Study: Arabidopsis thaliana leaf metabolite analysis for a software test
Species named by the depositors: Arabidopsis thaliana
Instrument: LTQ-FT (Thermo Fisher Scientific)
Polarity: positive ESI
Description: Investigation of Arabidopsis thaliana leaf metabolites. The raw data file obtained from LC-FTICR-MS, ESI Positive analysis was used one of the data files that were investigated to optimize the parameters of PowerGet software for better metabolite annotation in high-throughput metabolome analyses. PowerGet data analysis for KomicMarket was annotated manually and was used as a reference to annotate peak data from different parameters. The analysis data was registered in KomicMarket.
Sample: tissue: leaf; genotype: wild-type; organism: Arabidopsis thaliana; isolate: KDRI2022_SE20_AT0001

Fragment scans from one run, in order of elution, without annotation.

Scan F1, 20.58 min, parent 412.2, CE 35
       m/z  abundance
     204.2       0.31
     251.0       0.29
     341.0       0.31
     376.2       0.40
     381.3       0.36
     384.4       0.44
     394.3       1.00
     398.1       0.26
     401.2       0.44
     402.7       0.49

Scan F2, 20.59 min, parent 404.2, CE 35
       m/z  abundance
     196.1       0.18
     318.1       0.16
     330.4       0.40
     343.9       0.25
     360.1       1.00
     373.1       0.15
     376.3       0.30
     381.3       0.27
     386.3       0.20
     387.2       0.20

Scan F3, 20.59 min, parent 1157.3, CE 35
       m/z  abundance
     769.2       0.07
     798.3       0.19
     832.9       0.09
     875.1       0.08
     917.1       0.06
     977.3       0.08
     995.3       1.00
    1098.7       0.11
    1127.1       0.09
    1139.6       0.18

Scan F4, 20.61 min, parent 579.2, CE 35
       m/z  abundance
     287.1       0.15
     367.2       0.03
     433.0       1.00

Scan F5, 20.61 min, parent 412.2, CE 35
       m/z  abundance
     232.0       0.39
     336.1       0.35
     344.1       0.68
     353.1       0.32
     357.2       0.44
     363.2       0.40
     366.0       0.94
     381.3       1.00
     394.2       0.74
     395.3       0.67

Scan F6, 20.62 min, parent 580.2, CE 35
       m/z  abundance
     195.1       0.15
     367.2       1.00
     368.1       0.48
     418.3       0.11
     433.8       0.35
     449.5       0.11
     547.2       0.41
     548.3       0.31
     550.6       0.13
     561.2       0.16

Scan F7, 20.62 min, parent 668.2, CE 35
       m/z  abundance
     293.1       0.03
     307.2       0.08
     325.1       1.00
     337.1       0.19
     458.0       0.06
     458.8       0.43
     470.8       0.07

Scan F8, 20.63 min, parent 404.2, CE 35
       m/z  abundance
     306.2       0.25
     316.0       0.29
     329.1       0.73
     341.4       0.34
     360.1       1.00
     362.3       0.38
     367.9       0.31
     376.2       0.33
     386.8       0.40
     395.5       0.26

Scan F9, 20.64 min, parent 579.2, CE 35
       m/z  abundance
     195.1       0.14
     335.3       0.15
     338.3       0.10
     367.2       1.00
     397.4       0.11
     417.0       0.33
     433.2       0.38
     535.2       0.09
     547.3       0.30
     561.2       0.15

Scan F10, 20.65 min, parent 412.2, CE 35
       m/z  abundance
     272.1       0.22
     344.0       0.55
     349.3       0.25
     365.9       0.30
     368.2       0.20
     376.6       0.21
     394.2       1.00
     395.2       0.27
     396.8       0.28
     398.1       0.15

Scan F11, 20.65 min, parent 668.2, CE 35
       m/z  abundance
     293.1       0.04
     307.2       0.07
     325.1       1.00
     337.2       0.17
     458.1       0.09
     458.8       0.44
     470.9       0.06

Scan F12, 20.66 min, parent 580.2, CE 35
       m/z  abundance
     195.2       0.20
     335.2       0.20
     367.2       1.00
     368.3       0.35
     418.1       0.12
     434.2       0.19
     547.2       0.30
     548.2       0.16
     550.1       0.13
     562.1       0.13

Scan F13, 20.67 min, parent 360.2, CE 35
       m/z  abundance
     231.2       0.16
     253.5       0.15
     270.2       0.18
     313.9       0.35
     315.2       0.22
     331.4       0.25
     334.5       0.35
     341.9       1.00
     343.1       0.34
     344.9       0.20

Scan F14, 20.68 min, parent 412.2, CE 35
       m/z  abundance
     250.0       0.19
     326.2       0.16
     342.7       0.16
     343.9       0.73
     354.0       0.21
     366.2       0.22
     380.4       0.21
     390.7       0.15
     394.1       1.00
     395.4       0.29

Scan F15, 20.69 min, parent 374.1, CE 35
       m/z  abundance
     127.2       0.39
     217.1       0.26
     231.0       0.24
     235.0       0.12
     249.1       0.18
     303.0       0.18
     320.3       0.22
     321.0       0.54
     338.3       0.44
     339.0       1.00

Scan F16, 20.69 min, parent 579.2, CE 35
       m/z  abundance
     195.2       0.14
     287.1       0.10
     335.2       0.13
     367.3       1.00
     417.1       0.14
     432.9       0.39
     448.1       0.12
     547.3       0.17
     549.6       0.09
     560.9       0.17

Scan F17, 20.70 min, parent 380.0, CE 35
       m/z  abundance
     200.9       0.03
     311.2       0.10
     312.0       1.00
     335.1       0.35
     336.1       0.08

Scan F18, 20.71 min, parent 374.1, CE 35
       m/z  abundance
     127.1       0.31
     199.2       0.12
     217.0       0.23
     231.0       0.20
     234.9       0.11
     249.0       0.18
     303.0       0.15
     320.9       0.54
     338.2       0.19
     338.9       1.00

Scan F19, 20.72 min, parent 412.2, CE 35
       m/z  abundance
     249.1       0.22
     304.5       0.14
     325.3       0.26
     343.8       1.00
     366.1       0.15
     368.0       0.44
     394.1       0.90
     396.1       0.23
     397.8       0.18
     403.2       0.19

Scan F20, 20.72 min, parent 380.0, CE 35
       m/z  abundance
     200.8       0.03
     311.9       1.00
     335.1       0.39
     336.1       0.10

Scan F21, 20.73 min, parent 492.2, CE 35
       m/z  abundance
     209.2       0.13
     331.3       1.00
     368.4       0.33
     369.2       0.50
     411.0       0.09
     448.0       0.15
     456.2       0.10
     468.5       0.25
     474.0       0.47
     475.1       0.11

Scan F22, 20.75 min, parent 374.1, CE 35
       m/z  abundance
     127.1       0.29
     217.0       0.22
     231.1       0.17
     235.0       0.10
     249.0       0.20
     302.9       0.14
     320.2       0.14
     321.0       0.49
     338.2       0.20
     338.9       1.00

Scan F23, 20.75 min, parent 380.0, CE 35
       m/z  abundance
     183.0       0.03
     311.2       0.13
     311.9       1.00
     335.0       0.42
     336.1       0.10

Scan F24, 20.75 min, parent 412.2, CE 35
       m/z  abundance
     236.6       0.14
     304.8       0.16
     326.1       0.20
     344.0       1.00
     345.7       0.19
     381.5       0.21
     394.3       0.95
     395.2       0.19
     396.6       0.18
     403.0       0.45

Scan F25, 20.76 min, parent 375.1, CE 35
       m/z  abundance
     127.2       0.24
     128.2       0.18
     218.1       0.22
     248.8       0.16
     249.9       0.13
     303.9       0.23
     321.2       0.14
     321.8       0.57
     339.0       0.29
     339.9       1.00

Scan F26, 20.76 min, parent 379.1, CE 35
       m/z  abundance
     293.1       0.06
     310.0       0.33
     311.0       0.90
     335.1       1.00

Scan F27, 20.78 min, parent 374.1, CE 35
       m/z  abundance
     127.2       0.37
     194.9       0.13
     199.2       0.13
     217.0       0.29
     231.1       0.25
     249.1       0.18
     303.0       0.21
     320.9       0.60
     338.3       0.34
     339.0       1.00

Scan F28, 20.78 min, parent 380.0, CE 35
       m/z  abundance
     311.9       1.00
     335.1       0.22
     336.1       0.05

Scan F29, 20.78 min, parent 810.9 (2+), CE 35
       m/z  abundance
     666.0       0.30
     680.0       1.00
     722.6       0.29
     736.3       0.99
     736.9       0.79
     788.0       0.34
     793.5       0.13
    1065.4       0.15
    1164.5       0.30
    1165.6       0.18

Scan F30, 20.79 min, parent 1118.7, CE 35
       m/z  abundance
     698.8       0.51
     701.1       0.55
     803.3       0.43
     870.0       0.57
     956.1       0.78
     999.1       1.00
    1019.6       0.89
    1058.6       0.43
    1068.5       0.82
    1102.4       0.68
